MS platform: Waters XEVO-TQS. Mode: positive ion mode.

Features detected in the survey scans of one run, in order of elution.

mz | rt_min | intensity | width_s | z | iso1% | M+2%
200.220 | 7.72 | 3.7e6 | 7 | - | - | -
142.551 | 7.72 | 3.7e6 | 29 | - | - | -
132.759 | 7.72 | 3.6e6 | 8 | - | - | -
97.620 | 7.72 | 3.4e6 | 8 | - | - | -
160.409 | 7.72 | 3.3e6 | 7 | - | - | -
178.650 | 7.72 | 3.2e6 | 7 | - | - | -
115.925 | 7.72 | 3.2e6 | 6 | - | - | -
199.260 | 7.72 | 2.8e6 | 6 | - | - | -
301.156 | 7.74 | 3.9e6 | 8 | - | - | -
226.910 | 7.74 | 3.8e6 | 17 | - | - | -
98.260 | 7.74 | 3.7e6 | 16 | - | - | -
133.847 | 7.74 | 3.5e6 | 11 | - | - | -
118.870 | 7.74 | 3.1e6 | 8 | - | - | -
218.910 | 7.74 | 2.7e6 | 5 | - | - | -
300.772 | 7.75 | 3.9e6 | 28 | - | - | -
300.516 | 7.75 | 3.8e6 | 46 | - | - | -
145.048 | 7.75 | 3.7e6 | 17 | - | - | -
194.076 | 7.75 | 3.6e6 | 10 | - | - | -
88.211 | 7.77 | 3.8e6 | 14 | - | - | -
143.639 | 7.77 | 3.4e6 | 23 | - | - | -
140.951 | 7.79 | 3.3e6 | 9 | - | - | -
99.988 | 7.79 | 3.2e6 | 10 | - | - | -
130.006 | 7.79 | 3.0e6 | 10 | - | - | -
119.126 | 7.80 | 3.5e6 | 11 | - | - | -
178.842 | 7.80 | 3.2e6 | 22 | - | - | -
115.605 | 7.80 | 3.1e6 | 12 | - | - | -
131.030 | 7.80 | 2.5e6 | 6 | - | - | -
178.906 | 7.82 | 3.7e6 | 25 | - | - | -
143.960 | 7.82 | 3.7e6 | 9 | - | - | -
149.272 | 7.82 | 3.6e6 | 7 | - | - | -
99.924 | 7.82 | 3.5e6 | 25 | - | - | -
149.912 | 7.82 | 3.5e6 | 11 | - | - | -
130.134 | 7.82 | 2.8e6 | 9 | - | - | -
164.313 | 7.84 | 2.9e6 | 14 | - | - | -
134.039 | 7.84 | 2.9e6 | 8 | - | - | -
183.451 | 7.85 | 3.8e6 | 9 | - | - | -
162.265 | 7.85 | 3.4e6 | 18 | - | - | -
198.940 | 7.85 | 3.2e6 | 8 | - | - | -
98.196 | 7.85 | 3.1e6 | 5 | - | - | -
88.147 | 7.87 | 3.5e6 | 9 | - | - | -
